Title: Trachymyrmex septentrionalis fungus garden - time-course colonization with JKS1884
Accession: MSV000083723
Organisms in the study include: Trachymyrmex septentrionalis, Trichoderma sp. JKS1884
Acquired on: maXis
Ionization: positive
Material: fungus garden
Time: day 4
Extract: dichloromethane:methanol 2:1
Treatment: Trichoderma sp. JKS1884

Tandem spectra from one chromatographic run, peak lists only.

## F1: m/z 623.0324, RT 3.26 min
125.9964 39
269.9386 47
287.9503 46
289.9443 69
290.9294 35
291.9398 39
311.9464 37
331.9536 109
333.9507 43
349.9637 40
351.9605 88
353.9569 55
373.9654 40
393.9700 245
395.9663 40
413.9771 132
415.9719 148
455.9868 181
457.9847 64
475.9937 230
477.9887 373
478.9887 50
540.0059 999
541.0091 128
558.0170 330
559.0233 41
623.0330 944

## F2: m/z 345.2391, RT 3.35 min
114.1319 999
115.1358 84
120.0862 227
121.1041 23
133.1066 30
146.1197 37
156.1151 40
173.1279 78
174.1329 23
175.0928 26
175.1208 133
176.1190 27
178.1355 31
185.1053 164
187.1122 43
195.1064 30
201.1232 28
217.1346 22
226.1561 28
229.1276 33
233.1633 211
234.1694 31
239.1522 31
245.0604 21
251.1414 24
261.1616 106
263.0854 30
265.1251 26
269.1531 24
271.1838 28
287.1245 25
288.2052 87
289.1504 23
289.1943 41
301.1801 24
311.1182 27

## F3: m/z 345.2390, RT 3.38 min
114.0984 28
114.1324 999
115.1360 94
120.0858 191
142.0885 22
175.1213 141
185.1051 95
186.1097 20
233.1647 253
234.1676 26
239.1519 20
261.1610 58
271.1778 48
288.2034 74

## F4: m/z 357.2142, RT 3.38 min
102.0964 125
114.1323 79
115.0426 85
123.1228 135
143.0992 89
145.0555 111
146.1252 66
159.0637 113
160.0714 75
161.0744 44
169.1028 58
170.1231 43
176.0933 99
178.0499 57
202.1082 410
204.1134 49
211.1504 46
216.1236 999
217.1296 59
227.1417 56
228.1320 52
245.1534 98
245.1892 65
251.1536 63
255.1716 49
263.1612 68
275.1954 57
277.1432 77
280.1353 50
281.1024 45
293.1385 63
301.2148 50
319.1478 49
324.2172 55
341.2446 45
355.1699 57

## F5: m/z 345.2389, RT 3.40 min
114.1322 999
115.1349 74
120.0852 152
121.0866 25
158.0966 38
175.1201 199
185.1049 88
233.1661 260
234.1687 34
261.1591 72
271.1784 67
288.2029 62

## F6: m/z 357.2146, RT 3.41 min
95.0887 88
102.0972 103
107.0933 65
111.0731 57
114.1322 59
115.0434 177
123.1217 260
127.0784 61
140.1392 68
143.0993 97
145.0549 156
157.1055 61
159.0683 230
159.1187 96
175.1552 61
176.0945 128
181.1003 60
181.1233 66
187.0792 59
197.0598 54
199.1791 127
202.1089 531
216.1223 999
217.1282 184
218.1282 65
228.1269 83
242.1428 90
245.1512 67
245.1808 66
247.1648 57
261.1481 60
273.1821 96
297.1565 69
324.2248 119
341.2332 102
355.1466 66

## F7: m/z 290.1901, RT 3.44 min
102.0936 151
105.0752 49
123.1227 141
131.0849 134
133.1061 104
137.0639 49
145.0518 265
147.1167 75
149.1390 53
152.1179 50
157.1095 81
161.0962 73
162.0803 52
163.0822 83
169.1045 62
173.0970 52
183.1098 87
185.0696 49
187.0810 58
187.1515 52
199.1493 78
201.1323 54
202.1083 999
203.1036 87
209.1329 74
212.0178 56
218.1617 60
219.0634 49
225.1733 68
227.1422 63
240.0132 51
243.1786 104
245.1514 118
258.1686 89
261.2044 52
268.0990 49

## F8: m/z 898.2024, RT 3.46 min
190.0985 25
199.1904 21
227.1036 21
265.2060 21
276.1669 25
276.2012 24
277.1785 999
278.1064 23
278.1818 202
279.1845 58
289.0641 21
295.1180 22
310.1752 24
317.0134 20
368.0694 27
381.2458 27
421.2671 24
429.2515 21
498.0806 22
526.2698 21
544.1796 25
563.0711 31
583.1174 22
598.2029 26
635.3457 28
644.0232 109
645.0107 31
651.2875 29
668.3012 42
698.7880 22
714.2808 24

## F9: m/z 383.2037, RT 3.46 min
102.0979 158
105.0734 89
121.1004 84
123.1215 108
137.0248 93
143.0887 87
145.1060 96
148.1261 95
167.0526 93
177.0965 106
183.1207 136
185.0962 95
189.0927 122
189.1320 112
202.1086 94
203.1075 105
205.1240 103
209.1327 130
223.1458 149
225.1714 87
227.1429 206
233.1195 122
239.1436 152
253.1643 95
255.1341 101
255.1754 176
257.1557 132
265.1598 94
268.0965 999
269.0942 151
283.1655 163
289.1395 93
299.1617 159
302.1920 95
321.2466 89
381.1854 135

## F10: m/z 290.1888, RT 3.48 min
102.0963 201
120.0851 59
121.0918 60
123.1215 189
124.1227 59
125.0685 50
143.0951 87
145.0499 198
145.1118 48
146.0561 64
146.1022 47
147.1229 91
148.0849 67
153.1197 47
157.0732 69
161.1344 68
165.1103 49
171.0659 55
171.1141 73
187.1536 51
188.1636 53
199.1104 161
202.0782 53
202.1072 548
203.1101 188
211.1606 49
227.1471 245
228.1191 102
229.1314 52
244.1340 63
245.1892 55
255.0638 54
267.1736 53
274.1835 48
276.1556 62
288.1949 999

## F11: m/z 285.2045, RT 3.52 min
105.0759 58
109.0713 69
110.0140 34
112.0768 40
113.0654 37
113.1059 35
116.9890 35
117.0751 56
121.1062 46
135.1181 36
137.0639 34
145.1054 74
149.0979 55
150.0987 33
157.1003 38
159.0857 50
159.1202 56
161.0994 65
171.1218 52
173.1381 69
174.1419 44
183.1153 44
184.1368 84
187.0736 34
187.1230 36
187.1573 39
188.9786 36
196.0996 34
197.0020 34
210.1069 38
216.1068 111
218.0501 41
219.1431 42
247.0875 47
254.0536 54
285.2030 999

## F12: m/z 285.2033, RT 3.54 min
95.0944 82
97.0709 80
110.1131 81
111.0506 122
119.0902 178
123.0771 76
123.1224 79
125.0216 67
128.1081 66
129.0731 62
132.0955 77
135.0838 80
140.0525 77
145.1046 70
151.1218 96
154.0985 68
156.0556 76
157.0999 67
159.0864 90
163.0803 92
184.1340 86
185.0755 154
187.1161 86
199.1537 78
200.1511 80
209.1240 91
216.1038 106
219.1079 71
225.1641 66
233.0740 63
241.1637 72
247.0856 130
255.9984 77
269.1445 82
283.1468 73
285.2029 999

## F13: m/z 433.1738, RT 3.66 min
106.0570 57
123.1136 49
130.0496 49
135.1051 54
135.1229 51
140.0768 64
148.0872 55
149.0122 55
158.1172 56
163.0775 77
166.1615 50
181.0888 59
185.0789 60
193.0143 48
193.0981 50
194.1256 51
196.1170 47
202.1099 86
213.1248 54
215.1388 83
220.0972 67
225.0838 63
226.0437 50
235.0974 47
237.1147 60
251.1202 72
266.1012 49
269.1036 52
271.1276 74
283.1688 48
318.1695 54
345.1260 50
391.2061 62
415.2152 72
431.1690 75
433.1707 999

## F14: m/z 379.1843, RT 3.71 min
164.0365 36
165.0179 21
166.0529 67
178.0515 648
179.0562 63
192.0665 237
193.0702 28
218.0824 20
220.0954 37
222.0392 48
232.0960 32
234.1131 999
235.1150 137
377.2255 24

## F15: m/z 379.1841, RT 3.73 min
107.0924 51
123.1217 125
131.0914 49
159.1210 42
161.0545 54
164.0393 91
165.0213 62
166.0494 67
167.0626 51
171.0890 46
173.1325 45
175.1214 53
178.0511 734
179.0556 96
189.1274 46
192.0667 346
211.1117 58
213.0913 50
220.0981 81
222.0405 99
232.0968 91
233.1118 71
234.1134 999
235.1163 141
239.1492 63
241.0830 44
245.1199 49
255.1305 53
264.0915 64
267.1414 57
269.1513 61
278.1018 67
297.1483 45
315.1564 43
361.1980 45
377.2278 113

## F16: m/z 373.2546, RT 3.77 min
95.0912 69
107.0889 54
120.0892 29
123.1197 32
129.0685 74
136.9974 36
143.0905 48
145.0567 56
146.0983 56
147.0777 32
147.1203 63
151.0371 29
155.0705 30
161.0979 49
178.0498 34
201.1286 52
202.1127 41
205.0867 30
206.0460 34
212.1091 56
221.1625 32
222.0897 31
227.0942 31
232.0906 78
237.1261 38
237.1637 32
239.1079 100
240.1008 58
242.1219 32
259.1243 30
307.1681 36
317.2170 38
325.1335 31
355.2460 31
371.1798 58
373.2566 999

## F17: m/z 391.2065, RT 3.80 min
109.1064 33
111.0881 32
116.1171 33
123.0484 46
141.0549 25
147.0823 29
149.0263 25
151.0961 37
152.1126 26
159.1219 36
161.0633 31
166.0505 205
167.0568 56
178.0531 270
179.0558 40
187.1515 45
192.0674 40
193.1208 36
199.1175 28
202.1103 76
209.0689 26
209.1378 27
217.1240 45
227.1353 28
234.1116 999
235.1141 85
262.1069 26
270.2027 29
331.1894 44
347.2191 29
359.1205 25
371.1478 33
372.2259 36
373.2003 25
389.1914 223
391.2071 546

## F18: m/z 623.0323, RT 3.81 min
269.9363 41
274.9315 34
287.9457 50
289.9435 73
290.9273 43
291.9394 48
311.9488 33
329.9560 43
331.9531 120
333.9494 42
351.9599 93
353.9531 48
373.9625 35
393.9689 251
395.9655 42
413.9763 157
415.9715 160
455.9859 202
457.9823 61
475.9925 209
477.9880 397
478.9854 48
540.0056 999
541.0089 123
558.0159 332
559.0212 47
623.0318 905

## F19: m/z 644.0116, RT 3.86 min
109.1030 42
136.0838 86
147.0857 89
177.0931 51
187.1528 58
232.0980 51
244.1362 47
245.1118 46
261.1623 60
267.1208 51
268.0955 54
277.1779 283
281.1371 43
317.0327 43
319.1522 47
321.1655 95
343.1501 47
345.1587 91
349.1490 48
349.1951 100
363.1399 91
371.1838 45
371.2284 42
381.1949 49
387.1759 80
389.1400 57
389.1916 287
391.2079 999
392.2105 217
393.2255 53
393.9652 49
401.2684 49
602.0287 91
623.2352 72
623.2813 49
644.0166 240

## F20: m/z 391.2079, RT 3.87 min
133.1045 41
145.1065 34
149.0250 92
151.0411 34
160.0870 35
163.1466 44
164.0338 36
165.0241 43
166.0563 116
171.1168 38
178.0515 666
179.0529 34
184.1234 39
187.1146 42
192.0329 32
192.0625 40
193.1217 38
194.0461 165
195.1164 34
197.1344 38
206.0460 33
214.0862 38
222.0418 167
232.0984 448
233.1031 103
234.1135 465
250.1091 37
269.1927 34
278.1006 51
287.2024 58
329.0998 37
335.1234 46
345.2050 36
371.1861 48
389.1897 272
391.2068 999

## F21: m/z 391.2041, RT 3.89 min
121.1083 69
127.1179 75
133.1025 77
149.0263 67
153.0545 65
164.0378 93
166.0526 313
173.0916 68
175.0705 69
176.0346 88
178.0512 591
194.0480 117
195.0494 75
200.1153 73
201.1613 88
211.1558 77
213.1272 122
213.1613 79
214.0883 158
214.1581 133
216.0288 70
222.0363 187
228.1042 71
232.0950 547
233.1098 95
234.1091 297
241.0883 68
251.1396 74
271.2015 67
282.1335 81
297.1447 83
333.1715 70
339.1566 77
359.1750 64
389.1920 861
391.2073 999

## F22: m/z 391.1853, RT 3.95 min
107.0947 43
109.1044 33
137.0313 34
148.0455 78
149.0249 37
164.0363 80
165.0254 39
166.0520 345
176.0388 74
178.0518 819
179.0617 58
179.0809 36
192.0692 125
194.0464 254
222.0386 337
231.1319 34
232.0973 999
233.1013 208
234.1122 940
235.1180 153
250.1073 135
261.1170 44
278.1033 103
279.1041 45
289.1175 36
302.1175 35
307.1257 45
311.1509 47
329.1844 34
333.1624 55
347.1873 41
372.1713 63
373.2005 71
389.1517 41
389.1956 97
389.2434 134

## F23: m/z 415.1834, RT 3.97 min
95.0895 115
125.0648 85
133.1057 40
140.1474 48
145.0990 60
150.0988 59
155.0156 45
167.1071 44
171.1164 77
174.1022 49
178.0502 56
192.1296 69
201.1318 41
203.1830 42
209.1200 41
213.1300 69
229.1308 42
234.1103 123
237.0581 48
247.1212 47
256.0938 105
272.1975 43
283.0992 41
289.1498 44
290.2205 48
297.1496 52
302.0968 999
303.1087 94
304.1153 63
311.1986 49
315.1555 44
327.0538 43
355.1814 40
359.1449 43
373.1927 46
375.2098 43

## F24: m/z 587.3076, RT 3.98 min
116.0765 70
178.0514 54
192.0645 23
213.1248 999
214.1291 155
232.0981 49
234.1141 805
235.1167 108
241.1771 29
262.1083 331
263.1115 34
558.0270 20

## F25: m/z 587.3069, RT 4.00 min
116.0755 96
178.0514 47
213.1251 999
214.1284 98
215.1320 20
232.0969 54
234.1140 786
235.1177 124
236.1188 20
262.1072 260
263.1093 44

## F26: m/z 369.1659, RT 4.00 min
95.0931 165
105.0754 173
107.0930 71
121.0683 91
121.1059 146
145.1055 233
157.1038 86
159.1180 155
161.0990 78
161.1320 79
173.0937 121
181.1207 90
185.1354 90
191.1415 72
194.1056 72
197.1405 75
199.1470 84
201.0935 101
203.0565 70
218.1294 68
229.1251 69
243.1732 102
247.1662 78
255.1733 94
257.1526 68
257.1931 124
265.0551 76
267.1720 163
269.1834 84
274.2133 75
285.1798 144
287.1985 116
289.1792 82
303.1955 99
367.1984 194
369.1640 999

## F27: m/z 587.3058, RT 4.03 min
96.0551 36
116.0745 98
120.0867 37
123.0366 41
128.0809 47
131.0576 46
159.0670 36
163.1481 42
178.0507 91
186.1168 37
195.0339 36
195.1011 36
201.1291 35
211.1455 35
213.1243 999
214.0967 36
214.1307 110
215.1151 39
216.1202 69
216.1403 48
217.1242 48
232.0971 238
233.1053 71
234.1125 625
235.1176 128
241.0825 62
259.1069 42
262.1103 176
273.1218 67
277.2123 41
278.0692 35
373.1908 36
386.1682 56
471.1423 37
557.9972 59
558.0337 39

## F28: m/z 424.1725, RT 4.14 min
97.0706 59
123.1205 78
131.0868 103
138.0707 55
145.0506 135
149.0105 75
150.9763 70
155.0913 66
157.1061 64
161.0946 101
175.1111 91
184.1319 62
191.1170 59
195.1095 65
202.1114 287
203.0727 68
207.1185 56
213.1229 81
216.1358 74
217.1191 95
219.1434 57
221.0790 79
223.0963 61
225.1609 60
241.0444 72
247.0863 68
249.1089 62
265.1047 59
266.0838 71
268.0936 122
273.1543 77
331.2314 56
351.1294 58
362.1541 73
407.2124 57
424.1714 999

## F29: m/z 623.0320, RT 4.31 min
269.9360 46
287.9483 42
289.9437 72
290.9274 48
291.9383 46
329.9585 43
331.9521 127
333.9503 35
351.9601 91
352.9469 39
353.9578 48
373.9625 38
391.9753 37
393.9694 252
395.9663 41
413.9763 181
415.9716 126
455.9874 187
457.9846 66
475.9934 254
477.9886 415
478.9901 41
540.0063 999
541.0104 120
558.0159 351
559.0209 39
623.0327 931

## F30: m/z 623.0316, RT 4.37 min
289.9422 55
309.9514 42
331.9523 115
351.9606 76
353.9559 43
373.9638 42
393.9694 229
413.9774 136
415.9720 164
455.9873 185
457.9823 76
475.9941 223
477.9895 386
478.9872 68
540.0060 999
541.0117 116
558.0172 329
559.0208 42
623.0330 985

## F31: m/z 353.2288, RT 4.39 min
97.1114 59
109.1131 78
121.1063 68
123.0855 84
123.1208 94
157.1039 111
159.1143 64
163.1132 88
163.1441 75
165.0491 60
171.1171 57
181.1347 57
185.1340 74
187.1495 63
195.1021 85
197.0986 63
197.1350 71
201.1588 62
202.1072 91
205.1297 76
215.1703 73
217.1318 58
225.1634 75
229.0768 81
232.1435 78
243.1355 58
257.1947 64
260.1355 60
269.1056 94
269.1847 72
272.2059 61
285.1812 96
287.2024 171
292.1715 65
351.2117 80
353.2303 999

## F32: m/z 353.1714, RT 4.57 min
105.0760 71
109.1066 73
119.0916 102
121.0690 79
121.1058 82
147.1214 60
149.0997 85
149.1400 67
153.0985 77
159.0826 83
159.1198 142
161.1006 90
163.1138 78
163.1531 99
164.1510 67
171.1193 65
173.1317 119
177.1315 83
185.1017 60
185.1367 99
187.1475 87
191.1426 70
199.1537 64
201.1665 76
203.1416 73
211.1497 142
239.0964 59
251.1743 80
269.1925 154
271.2069 60
287.1981 95
289.2142 139
294.2472 70
335.2183 78
351.2112 65
353.1709 999

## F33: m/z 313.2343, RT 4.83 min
95.0836 50
97.1071 69
99.0511 50
105.0417 54
109.0695 53
114.0942 66
125.0202 50
131.0349 65
136.0516 65
148.0902 59
149.1045 54
159.0235 75
171.0807 57
175.0772 116
184.0851 58
187.0737 87
189.0930 89
194.1107 62
195.1449 50
199.0694 62
201.0852 84
201.1609 54
211.1479 53
213.0930 262
217.0807 60
225.1207 71
227.1037 87
227.1416 88
237.1270 103
237.1527 50
242.0840 54
251.1503 96
269.1559 84
283.1125 52
293.2090 62
313.2326 999

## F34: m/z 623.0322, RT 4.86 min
125.9942 33
245.9372 37
269.9348 40
287.9467 35
289.9437 63
290.9270 35
291.9406 40
331.9537 105
333.9503 49
351.9601 88
352.9462 38
353.9569 45
373.9655 42
393.9695 220
395.9660 55
413.9755 142
415.9725 139
455.9880 197
457.9815 61
475.9941 219
477.9888 397
478.9875 48
540.0060 999
541.0084 111
558.0160 313
559.0200 40
623.0312 937

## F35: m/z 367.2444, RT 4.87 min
102.0936 53
105.0766 29
122.0945 30
133.0722 36
147.0517 30
149.0626 30
161.0157 31
161.0999 38
173.0608 31
176.1584 37
195.1004 36
195.1280 30
201.0949 37
201.1370 34
201.1601 35
207.1009 999
208.0828 30
208.1039 106
221.1129 54
223.0954 34
254.0443 29
257.0680 59
257.1937 28
267.1085 36
272.0809 44
277.1069 51
279.1136 29
287.1494 50
287.2081 76
307.2361 29
308.1214 29
335.1801 43
337.1912 37
351.2334 34
365.1927 32
367.2482 304

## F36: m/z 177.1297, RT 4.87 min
103.0534 51
107.0542 999
108.0548 141
115.9993 53
121.0455 59
132.0613 53
133.1037 90
145.0698 59
149.0284 389
151.9651 52
174.9917 52

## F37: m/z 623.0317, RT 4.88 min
125.9951 39
267.9404 35
287.9482 46
289.9433 79
290.9288 37
291.9415 40
329.9571 36
331.9525 134
333.9489 54
349.9624 36
351.9576 93
352.9439 37
353.9548 54
373.9644 39
391.9729 34
393.9690 221
395.9670 37
413.9767 133
415.9717 137
455.9890 189
457.9831 63
475.9938 213
477.9893 396
478.9907 44
540.0051 944
541.0081 127
558.0170 334
559.0179 38
623.0336 999

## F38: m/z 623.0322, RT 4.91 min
269.9366 41
287.9479 34
289.9441 79
290.9273 39
291.9391 46
309.9512 35
311.9474 36
329.9559 40
331.9529 109
333.9507 34
351.9591 87
353.9541 60
373.9633 37
391.9756 40
393.9702 224
395.9676 34
411.9793 33
413.9754 148
415.9727 127
455.9870 192
457.9819 65
475.9930 234
477.9897 398
478.9852 48
540.0064 999
541.0107 105
558.0174 315
623.0322 909

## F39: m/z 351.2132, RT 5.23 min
95.0907 125
98.1040 67
107.0548 117
109.1076 54
116.1043 64
121.0690 100
123.0846 70
126.1003 62
143.0893 50
147.0776 57
159.0777 74
169.1047 55
175.1492 53
176.0732 52
185.1345 63
191.1359 54
205.0943 49
207.1006 297
208.1042 61
211.0940 283
212.1684 55
217.1955 51
221.0761 51
223.0999 89
227.1415 56
237.1213 53
245.0722 123
251.1235 101
254.1662 67
255.2099 64
263.1257 67
284.2117 53
305.1746 59
329.9643 62
349.2160 57
351.2114 999

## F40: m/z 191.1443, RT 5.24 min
98.0010 21
103.0590 116
105.0766 136
106.0801 39
107.0540 999
108.0599 95
115.0576 45
116.0700 28
117.0727 27
119.0520 27
121.0695 331
122.0741 69
127.0609 23
128.0668 60
131.0534 163
131.0853 34
132.0592 180
133.0663 252
133.1061 31
134.0729 30
135.0837 115
136.0865 30
144.0531 22
144.0921 30
145.0679 115
146.0752 261
147.0796 54
149.1029 58
150.0968 29
160.0895 27
161.0980 295
162.1048 69
189.1276 37
